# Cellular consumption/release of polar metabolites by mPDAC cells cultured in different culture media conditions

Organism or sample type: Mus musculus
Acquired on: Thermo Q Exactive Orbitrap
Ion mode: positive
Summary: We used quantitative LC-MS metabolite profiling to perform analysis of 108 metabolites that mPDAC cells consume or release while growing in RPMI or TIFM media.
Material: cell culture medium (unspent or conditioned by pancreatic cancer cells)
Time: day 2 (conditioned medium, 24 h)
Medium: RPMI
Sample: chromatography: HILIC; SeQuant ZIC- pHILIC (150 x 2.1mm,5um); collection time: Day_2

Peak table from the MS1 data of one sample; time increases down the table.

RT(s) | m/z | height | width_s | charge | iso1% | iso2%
784 | 253.057 | 4.8e4 | 12 | - | - | -
784 | 168.102 | 4.7e4 | 16 | - | - | -
784 | 232.648 | 4.5e4 | 26 | - | - | -
784 | 118.075 | 4.4e4 | 28 | - | - | -
784 | 152.945 | 4.4e4 | 20 | - | - | -
785 | 130.108 | 1.3e5 | 43 | - | - | -
785 | 174.149 | 8.3e4 | 66 | - | - | -
785 | 228.233 | 6.2e4 | 20 | - | - | -
785 | 202.108 | 6.0e4 | 12 | - | - | -
785 | 204.124 | 5.3e4 | 22 | - | - | -
785 | 195.060 | 4.9e4 | 22 | - | - | -
785 | 384.584 | 4.7e4 | 26 | - | - | -
785 | 168.066 | 4.7e4 | 46 | - | - | -
785 | 208.134 | 4.5e4 | 29 | - | - | -
786 | 159.534 | 1.1e5 | 8 | - | - | -
786 | 172.153 | 8.9e4 | 23 | - | - | -
786 | 239.150 | 8.2e4 | 13 | - | - | -
786 | 383.219 | 6.8e4 | 29 | - | - | -
786 | 638.133 | 6.7e4 | 10 | - | - | -
786 | 174.113 | 6.6e4 | 32 | - | - | -
786 | 416.216 | 6.4e4 | 40 | - | - | -
786 | 424.000 | 5.9e4 | 32 | - | - | -
786 | 330.203 | 5.4e4 | 36 | - | - | -
786 | 159.592 | 5.1e4 | 8 | - | - | -
786 | 166.087 | 5.0e4 | 46 | - | - | -
786 | 253.192 | 4.6e4 | 31 | - | - | -
786 | 133.130 | 4.6e4 | 22 | - | - | -
786 | 387.311 | 4.6e4 | 20 | - | - | -
786 | 276.145 | 4.6e4 | 76 | - | - | -
786 | 158.101 | 4.4e4 | 23 | - | - | -
787 | 133.116 | 1.4e5 | 10 | - | - | -
787 | 133.077 | 9.6e4 | 18 | - | - | -
787 | 133.120 | 7.5e4 | 22 | - | - | -
787 | 234.186 | 7.4e4 | 46 | - | - | -
787 | 133.061 | 6.9e4 | 64 | - | - | -
787 | 180.102 | 6.5e4 | 47 | - | - | -
787 | 128.082 | 5.5e4 | 32 | - | - | -
787 | 184.109 | 5.4e4 | 24 | - | - | -
787 | 218.212 | 5.4e4 | 22 | - | - | -
787 | 136.097 | 5.2e4 | 108 | - | - | -
787 | 116.002 | 4.4e4 | 7 | - | - | -
789 | 133.085 | 2.0e5 | 19 | - | - | -
789 | 172.097 | 1.0e5 | 163 | - | - | -
789 | 278.249 | 4.7e4 | 16 | - | - | -
789 | 182.118 | 4.5e4 | 36 | - | - | -
789 | 137.069 | 4.5e4 | 19 | - | - | -
790 | 280.166 | 2.2e5 | 214 | 1 | 28 | -
790 | 145.986 | 5.4e4 | 29 | - | - | -
790 | 138.062 | 4.7e4 | 14 | - | - | -
791 | 638.160 | 6.0e4 | 11 | - | - | -
791 | 553.856 | 5.9e4 | 8 | - | - | -
791 | 460.133 | 4.8e4 | 13 | - | - | -
792 | 189.135 | 2.7e5 | 19 | - | - | -
792 | 297.218 | 7.2e4 | 27 | - | - | -
792 | 131.163 | 4.9e4 | 75 | - | - | -
793 | 438.150 | 1.7e5 | 12 | - | - | -
793 | 133.073 | 6.1e4 | 29 | - | - | -
793 | 156.139 | 5.8e4 | 123 | - | - | -
793 | 144.102 | 4.7e4 | 19 | - | - | -
793 | 261.160 | 4.4e4 | 21 | - | - | -
795 | 298.220 | 1.7e5 | 20 | - | - | -
795 | 212.087 | 6.7e4 | 36 | - | - | -
796 | 142.123 | 4.9e4 | 35 | - | - | -
796 | 215.103 | 4.4e4 | 17 | - | - | -
796 | 203.956 | 4.3e4 | 19 | - | - | -
797 | 680.480 | 5.4e4 | 17 | - | - | -
797 | 166.065 | 4.8e4 | 29 | - | - | -
798 | 164.930 | 1.4e5 | 66 | - | - | -
799 | 196.159 | 2.2e5 | 21 | - | - | -
799 | 320.214 | 1.5e5 | 51 | - | - | -
799 | 138.120 | 6.0e4 | 12 | - | - | -
799 | 228.233 | 4.9e4 | 40 | - | - | -
801 | 133.081 | 7.6e4 | 17 | - | - | -
801 | 399.892 | 4.8e4 | 33 | - | - | -
802 | 161.129 | 1.0e5 | 21 | - | - | -
802 | 242.908 | 4.6e4 | 40 | - | - | -
803 | 164.113 | 6.8e4 | 19 | - | - | -
803 | 159.535 | 5.6e4 | 16 | - | - | -
803 | 268.105 | 5.3e4 | 56 | - | - | -
804 | 168.152 | 1.6e5 | 17 | - | - | -
804 | 74.060 | 7.3e4 | 142 | - | - | -
804 | 176.092 | 6.0e4 | 53 | - | - | -
804 | 120.066 | 5.4e4 | 69 | - | - | -
805 | 400.888 | 1.3e5 | 86 | - | - | -
811 | 213.095 | 4.7e4 | 19 | - | - | -
813 | 319.162 | 2.6e5 | 28 | 1 | 16 | -
813 | 322.911 | 8.7e4 | 55 | - | - | -
814 | 79.990 | 5.0e4 | 75 | - | - | -
818 | 360.324 | 4.8e4 | 51 | - | - | -
819 | 133.093 | 6.8e4 | 15 | - | - | -
819 | 104.074 | 4.9e4 | 21 | - | - | -
820 | 134.101 | 4.7e5 | 18 | - | - | -
820 | 234.918 | 7.2e4 | 71 | - | - | -
820 | 335.158 | 5.8e4 | 71 | - | - | -
822 | 261.122 | 4.7e5 | 44 | 1 | 14 | -
822 | 302.148 | 8.4e4 | 40 | - | - | -
826 | 418.895 | 5.1e4 | 47 | - | - | -
827 | 316.189 | 8.3e4 | 67 | - | - | -
827 | 90.055 | 5.7e4 | 47 | - | - | -
827 | 104.067 | 5.2e4 | 17 | - | - | -
832 | 74.097 | 3.5e5 | 40 | - | - | -
832 | 212.106 | 7.1e4 | 27 | - | - | -
832 | 137.083 | 4.5e4 | 68 | - | - | -
836 | 147.106 | 1.2e5 | 16 | - | - | -
836 | 130.080 | 5.0e4 | 14 | - | - | -
838 | 297.042 | 5.1e4 | 22 | - | - | -
839 | 213.094 | 4.4e4 | 8 | - | - | -
841 | 81.045 | 4.9e5 | 33 | 1 | 7 | -
841 | 147.104 | 7.0e4 | 18 | - | - | -
841 | 638.129 | 5.3e4 | 8 | - | - | -
841 | 193.095 | 4.4e4 | 44 | - | - | -
841 | 335.082 | 4.4e4 | 5 | - | - | -
842 | 152.130 | 2.9e5 | 17 | - | - | -
842 | 363.047 | 6.6e4 | 22 | - | - | -
842 | 168.069 | 6.2e4 | 17 | - | - | -
842 | 147.126 | 5.1e4 | 14 | - | - | -
842 | 147.102 | 4.6e4 | 14 | - | - | -
843 | 234.078 | 5.9e5 | 28 | 1 | 8 | 6
843 | 231.070 | 1.6e5 | 19 | - | - | -
843 | 225.091 | 7.5e4 | 14 | - | - | -
843 | 135.123 | 7.5e4 | 16 | - | - | -
843 | 197.097 | 6.1e4 | 18 | - | - | -
843 | 196.081 | 5.7e4 | 22 | - | - | -
843 | 250.052 | 5.6e4 | 22 | - | - | -
844 | 84.081 | 4.3e5 | 19 | 1 | 6 | -
844 | 364.222 | 8.0e4 | 14 | - | - | -
844 | 135.104 | 7.2e4 | 13 | - | - | -
844 | 359.165 | 6.3e4 | 13 | - | - | -
844 | 216.124 | 5.5e4 | 23 | - | - | -
844 | 138.055 | 4.7e4 | 28 | - | - | -
845 | 358.201 | 4.7e5 | 13 | 1 | 14 | -
845 | 191.077 | 3.9e5 | 18 | 1 | 12 | -
845 | 148.110 | 2.6e5 | 18 | - | - | -
845 | 169.095 | 2.3e5 | 16 | - | - | -
845 | 212.085 | 1.0e5 | 36 | - | - | -
845 | 266.135 | 1.0e5 | 29 | - | - | -
845 | 154.130 | 5.3e4 | 17 | - | - | -
847 | 130.083 | 9.7e4 | 10 | - | - | -
847 | 147.123 | 6.2e4 | 19 | - | - | -
847 | 315.159 | 4.6e4 | 19 | - | - | -
848 | 147.121 | 1.3e5 | 13 | - | - | -
848 | 102.128 | 6.5e4 | 41 | - | - | -
848 | 130.093 | 6.5e4 | 12 | - | - | -
848 | 424.051 | 6.3e4 | 6 | - | - | -
848 | 89.098 | 6.0e4 | 16 | - | - | -
849 | 212.087 | 7.7e4 | 19 | - | - | -
851 | 129.076 | 5.7e4 | 22 | - | - | -
851 | 182.118 | 4.6e4 | 13 | - | - | -
853 | 147.131 | 9.5e4 | 17 | - | - | -
855 | 262.125 | 6.1e4 | 11 | - | - | -
855 | 405.200 | 5.2e4 | 71 | - | - | -
858 | 70.065 | 1.3e5 | 10 | - | - | -
858 | 187.108 | 4.7e4 | 64 | - | - | -
860 | 135.114 | 1.1e5 | 5 | - | - | -
860 | 274.995 | 8.8e4 | 14 | - | - | -
861 | 168.946 | 1.2e5 | 24 | - | - | -
861 | 273.961 | 6.7e4 | 14 | - | - | -
861 | 374.904 | 6.2e4 | 6 | - | - | -
861 | 294.446 | 5.9e4 | 10 | - | - | -
861 | 384.586 | 4.5e4 | 7 | - | - | -
862 | 144.928 | 7.8e4 | 30 | - | - | -
862 | 173.117 | 7.8e4 | 10 | - | - | -
862 | 167.046 | 5.6e4 | 11 | - | - | -
862 | 150.225 | 4.7e4 | 8 | - | - | -
862 | 154.123 | 4.7e4 | 8 | - | - | -
864 | 188.129 | 8.8e4 | 8 | - | - | -
864 | 119.328 | 6.0e4 | 8 | - | - | -
864 | 97.992 | 5.4e4 | 28 | - | - | -
865 | 351.938 | 1.1e5 | 17 | - | - | -
865 | 85.051 | 5.4e4 | 47 | - | - | -
866 | 70.065 | 5.4e5 | 5 | - | - | -
866 | 197.017 | 1.3e5 | 14 | - | - | -
866 | 130.107 | 1.1e5 | 8 | - | - | -
866 | 638.337 | 8.6e4 | 6 | - | - | -
866 | 117.451 | 7.8e4 | 5 | - | - | -
866 | 119.040 | 5.9e4 | 18 | - | - | -
866 | 74.241 | 5.3e4 | 11 | - | - | -
867 | 175.147 | 2.9e5 | 8 | - | - | -
867 | 157.108 | 2.5e5 | 7 | - | - | -
867 | 74.078 | 1.6e5 | 13 | - | - | -
868 | 214.100 | 1.1e5 | 12 | - | - | -
868 | 131.101 | 1.0e5 | 10 | - | - | -
868 | 411.557 | 8.5e4 | 10 | - | - | -
870 | 238.181 | 1.8e5 | 10 | - | - | -
870 | 123.041 | 1.4e5 | 25 | - | - | -
870 | 159.539 | 9.0e4 | 8 | - | - | -
871 | 74.024 | 2.5e5 | 6 | - | - | -
871 | 523.458 | 2.1e5 | 14 | - | - | -
872 | 384.582 | 1.7e5 | 11 | - | - | -
872 | 411.564 | 1.6e5 | 12 | - | - | -
872 | 310.238 | 1.4e5 | 110 | - | - | -
872 | 115.966 | 1.1e5 | 10 | - | - | -
872 | 98.808 | 1.1e5 | 12 | - | - | -
873 | 175.091 | 4.7e5 | 26 | - | - | -
873 | 181.128 | 3.4e5 | 23 | - | - | -
873 | 437.020 | 1.7e5 | 27 | - | - | -
873 | 271.363 | 1.5e5 | 12 | - | - | -
873 | 87.603 | 1.1e5 | 12 | - | - | -
874 | 175.149 | 6.1e5 | 11 | - | - | -
874 | 135.115 | 5.7e5 | 11 | - | - | -
874 | 157.109 | 3.3e5 | 18 | - | - | -
874 | 182.146 | 3.3e5 | 17 | - | - | -
874 | 87.079 | 2.7e5 | 17 | - | - | -
874 | 469.816 | 1.7e5 | 26 | - | - | -
874 | 181.105 | 1.7e5 | 10 | - | - | -
874 | 155.739 | 1.5e5 | 10 | - | - | -
874 | 150.226 | 1.3e5 | 25 | - | - | -
875 | 638.140 | 4.3e5 | 14 | - | - | -
875 | 294.444 | 2.1e5 | 24 | - | - | -
875 | 119.329 | 1.9e5 | 19 | - | - | -
875 | 74.228 | 1.8e5 | 10 | - | - | -
875 | 165.625 | 1.8e5 | 29 | - | - | -
875 | 221.040 | 1.7e5 | 21 | - | - | -
875 | 168.776 | 1.6e5 | 29 | - | - | -
875 | 108.151 | 1.5e5 | 13 | - | - | -
875 | 104.427 | 1.4e5 | 29 | - | - | -
875 | 115.618 | 1.4e5 | 26 | - | - | -
875 | 117.451 | 1.4e5 | 19 | - | - | -
875 | 88.810 | 1.4e5 | 26 | - | - | -
875 | 81.562 | 1.4e5 | 26 | - | - | -
875 | 244.191 | 1.4e5 | 14 | - | - | -
875 | 86.420 | 1.3e5 | 33 | - | - | -
875 | 113.241 | 1.2e5 | 12 | - | - | -
875 | 85.188 | 1.1e5 | 12 | - | - | -
875 | 74.206 | 1.0e5 | 12 | - | - | -
877 | 159.533 | 4.7e5 | 25 | - | - | -
877 | 341.047 | 2.4e5 | 17 | - | - | -
877 | 294.448 | 2.4e5 | 15 | - | - | -
877 | 169.395 | 2.2e5 | 27 | - | - | -
877 | 159.472 | 2.1e5 | 14 | - | - | -
877 | 184.731 | 1.8e5 | 29 | - | - | -
877 | 506.442 | 1.8e5 | 12 | - | - | -
877 | 192.273 | 1.8e5 | 26 | - | - | -
877 | 98.826 | 1.7e5 | 12 | - | - | -
877 | 92.482 | 1.4e5 | 17 | - | - | -
877 | 93.018 | 1.3e5 | 21 | - | - | -
877 | 85.216 | 1.3e5 | 25 | - | - | -
877 | 98.953 | 1.1e5 | 27 | - | - | -
878 | 183.144 | 5.3e5 | 26 | - | - | -
878 | 116.071 | 4.7e5 | 20 | - | - | -
878 | 203.121 | 4.6e5 | 20 | - | - | -
878 | 74.079 | 3.5e5 | 23 | - | - | -
878 | 662.507 | 2.9e5 | 30 | - | - | -
878 | 335.080 | 2.7e5 | 10 | - | - | -
878 | 159.589 | 2.7e5 | 11 | - | - | -
878 | 350.413 | 2.7e5 | 24 | - | - | -
878 | 753.780 | 2.2e5 | 29 | - | - | -
878 | 224.310 | 2.1e5 | 8 | - | - | -
878 | 162.562 | 2.0e5 | 25 | - | - | -
878 | 73.064 | 2.0e5 | 21 | - | - | -
878 | 245.196 | 1.9e5 | 20 | - | - | -
878 | 131.130 | 1.9e5 | 29 | - | - | -
878 | 287.219 | 1.8e5 | 24 | - | - | -
878 | 136.105 | 1.8e5 | 20 | - | - | -
878 | 271.414 | 1.8e5 | 10 | - | - | -
878 | 102.889 | 1.7e5 | 23 | - | - | -
878 | 541.359 | 1.6e5 | 12 | - | - | -
878 | 107.608 | 1.6e5 | 27 | - | - | -
878 | 98.820 | 1.4e5 | 19 | - | - | -
878 | 86.032 | 1.4e5 | 18 | - | - | -
878 | 119.963 | 1.3e5 | 26 | - | - | -
878 | 89.217 | 1.3e5 | 29 | - | - | -
878 | 130.864 | 1.3e5 | 31 | - | - | -
878 | 85.211 | 1.1e5 | 23 | - | - | -
878 | 84.881 | 1.0e5 | 25 | - | - | -
879 | 164.113 | 6.2e5 | 35 | - | - | -
879 | 74.097 | 4.8e5 | 26 | - | - | -
879 | 371.213 | 4.2e5 | 14 | - | - | -
879 | 219.109 | 4.1e5 | 17 | - | - | -
879 | 865.315 | 3.7e5 | 7 | - | - | -
879 | 392.228 | 3.5e5 | 14 | - | - | -
879 | 667.686 | 2.6e5 | 8 | - | - | -
879 | 159.593 | 2.4e5 | 30 | - | - | -
879 | 121.088 | 2.2e5 | 24 | - | - | -
879 | 188.445 | 2.2e5 | 21 | - | - | -
879 | 115.989 | 2.1e5 | 12 | - | - | -
879 | 301.951 | 2.1e5 | 17 | - | - | -
879 | 167.046 | 2.1e5 | 12 | - | - | -
879 | 340.836 | 2.0e5 | 11 | - | - | -
879 | 144.157 | 1.9e5 | 26 | - | - | -
879 | 138.041 | 1.7e5 | 12 | - | - | -
879 | 264.963 | 1.7e5 | 30 | - | - | -
879 | 121.251 | 1.6e5 | 13 | - | - | -
879 | 97.533 | 1.5e5 | 24 | - | - | -
879 | 250.891 | 1.5e5 | 25 | - | - | -
879 | 149.337 | 1.4e5 | 31 | - | - | -
879 | 85.204 | 1.4e5 | 10 | - | - | -
879 | 90.042 | 1.3e5 | 24 | - | - | -
879 | 121.901 | 1.3e5 | 27 | - | - | -
879 | 133.821 | 1.3e5 | 12 | - | - | -
879 | 74.223 | 1.2e5 | 14 | - | - | -
879 | 320.605 | 1.2e5 | 11 | - | - | -
879 | 88.001 | 1.1e5 | 12 | - | - | -
879 | 72.399 | 1.0e5 | 29 | - | - | -
880 | 175.104 | 5.2e5 | 26 | - | - | -
880 | 553.912 | 3.2e5 | 8 | - | - | -
880 | 179.133 | 2.9e5 | 26 | - | - | -
880 | 668.135 | 2.6e5 | 8 | - | - | -
880 | 377.233 | 2.4e5 | 15 | - | - | -
880 | 159.474 | 2.1e5 | 30 | - | - | -
880 | 586.860 | 1.9e5 | 29 | - | - | -
880 | 211.764 | 1.8e5 | 19 | - | - | -
880 | 271.361 | 1.7e5 | 13 | - | - | -
880 | 237.907 | 1.7e5 | 14 | - | - | -
880 | 85.261 | 1.6e5 | 14 | - | - | -
880 | 146.712 | 1.6e5 | 24 | - | - | -
880 | 340.645 | 1.6e5 | 10 | - | - | -
880 | 85.207 | 1.6e5 | 12 | - | - | -
880 | 78.099 | 1.5e5 | 11 | - | - | -
880 | 138.037 | 1.4e5 | 12 | - | - | -
880 | 115.981 | 1.4e5 | 14 | - | - | -
880 | 74.219 | 1.2e5 | 26 | - | - | -
880 | 96.145 | 1.1e5 | 26 | - | - | -
880 | 71.804 | 1.1e5 | 33 | - | - | -
880 | 72.699 | 1.0e5 | 25 | - | - | -
881 | 175.153 | 5.7e5 | 17 | - | - | -
881 | 424.093 | 4.1e5 | 7 | - | - | -
881 | 181.116 | 2.9e5 | 25 | - | - | -
881 | 464.225 | 2.4e5 | 8 | - | - | -
881 | 250.888 | 2.3e5 | 25 | - | - | -
881 | 216.328 | 2.0e5 | 17 | - | - | -
881 | 424.011 | 2.0e5 | 8 | - | - | -
881 | 232.648 | 2.0e5 | 25 | - | - | -
881 | 668.167 | 1.9e5 | 10 | - | - | -
881 | 395.815 | 1.8e5 | 24 | - | - | -
881 | 115.985 | 1.7e5 | 11 | - | - | -
881 | 98.822 | 1.7e5 | 12 | - | - | -
881 | 360.174 | 1.7e5 | 17 | - | - | -
881 | 92.482 | 1.7e5 | 30 | - | - | -
881 | 128.709 | 1.6e5 | 20 | - | - | -
881 | 152.945 | 1.5e5 | 25 | - | - | -
881 | 167.042 | 1.4e5 | 11 | - | - | -
881 | 79.115 | 1.3e5 | 27 | - | - | -
881 | 74.852 | 1.3e5 | 18 | - | - | -
881 | 393.195 | 1.3e5 | 11 | - | - | -
881 | 74.221 | 1.3e5 | 8 | - | - | -
881 | 80.151 | 1.3e5 | 27 | - | - | -
881 | 85.199 | 1.2e5 | 19 | - | - | -
881 | 82.647 | 1.1e5 | 24 | - | - | -
881 | 77.766 | 1.1e5 | 12 | - | - | -
883 | 350.418 | 2.3e5 | 15 | - | - | -
883 | 74.024 | 2.1e5 | 14 | - | - | -
883 | 197.556 | 1.9e5 | 20 | - | - | -
883 | 98.814 | 1.8e5 | 20 | - | - | -
883 | 94.785 | 1.5e5 | 29 | - | - | -
883 | 133.073 | 1.5e5 | 27 | - | - | -
883 | 98.816 | 1.4e5 | 10 | - | - | -
883 | 160.181 | 1.4e5 | 7 | - | - | -
883 | 158.611 | 1.4e5 | 13 | - | - | -
883 | 106.000 | 1.2e5 | 24 | - | - | -
883 | 85.181 | 1.0e5 | 11 | - | - | -
883 | 137.980 | 1.0e5 | 18 | - | - | -
883 | 74.239 | 9.9e4 | 12 | - | - | -
884 | 175.086 | 5.0e5 | 10 | - | - | -
884 | 523.467 | 2.2e5 | 21 | - | - | -
884 | 154.045 | 1.9e5 | 12 | - | - | -
884 | 384.586 | 1.8e5 | 17 | - | - | -
884 | 256.782 | 1.7e5 | 30 | - | - | -
884 | 99.431 | 1.5e5 | 30 | - | - | -
884 | 98.002 | 1.4e5 | 29 | - | - | -
884 | 125.921 | 1.3e5 | 30 | - | - | -
884 | 90.458 | 1.1e5 | 13 | - | - | -
884 | 75.805 | 1.1e5 | 10 | - | - | -
885 | 219.083 | 5.7e5 | 26 | - | - | -
885 | 423.999 | 2.2e5 | 14 | - | - | -
885 | 166.098 | 1.5e5 | 11 | - | - | -
885 | 784.876 | 1.3e5 | 8 | - | - | -
885 | 84.125 | 1.2e5 | 7 | - | - | -
885 | 78.775 | 1.1e5 | 12 | - | - | -
886 | 81.207 | 1.2e5 | 29 | - | - | -
887 | 157.109 | 2.7e5 | 15 | - | - | -
887 | 175.181 | 2.4e5 | 10 | - | - | -
887 | 115.087 | 2.0e5 | 15 | - | - | -
887 | 259.076 | 1.7e5 | 15 | - | - | -
889 | 335.055 | 1.8e5 | 7 | - | - | -
889 | 74.210 | 1.2e5 | 10 | - | - | -
889 | 237.908 | 9.1e4 | 13 | - | - | -
889 | 111.505 | 8.7e4 | 5 | - | - | -
890 | 253.097 | 2.5e5 | 17 | - | - | -
890 | 74.215 | 1.2e5 | 18 | - | - | -
890 | 87.603 | 8.9e4 | 11 | - | - | -
892 | 74.097 | 2.4e5 | 7 | - | - | -
893 | 181.149 | 5.0e5 | 37 | - | - | -
893 | 159.534 | 3.0e5 | 13 | - | - | -
893 | 329.140 | 1.0e5 | 12 | - | - | -
893 | 175.216 | 9.5e4 | 10 | - | - | -
894 | 181.133 | 4.8e5 | 8 | - | - | -
894 | 104.073 | 7.8e4 | 6 | - | - | -
896 | 175.181 | 1.0e5 | 18 | - | - | -
896 | 82.647 | 7.6e4 | 11 | - | - | -
896 | 287.218 | 7.3e4 | 10 | - | - | -
896 | 74.234 | 4.8e4 | 12 | - | - | -
897 | 175.084 | 2.4e5 | 12 | - | - | -
897 | 228.124 | 8.4e4 | 12 | - | - | -
897 | 181.163 | 8.1e4 | 16 | - | - | -
897 | 176.484 | 5.8e4 | 11 | - | - | -
898 | 175.144 | 3.1e5 | 14 | - | - | -
898 | 638.148 | 1.8e5 | 13 | - | - | -
898 | 74.079 | 1.6e5 | 5 | - | - | -
898 | 340.993 | 1.1e5 | 11 | - | - | -
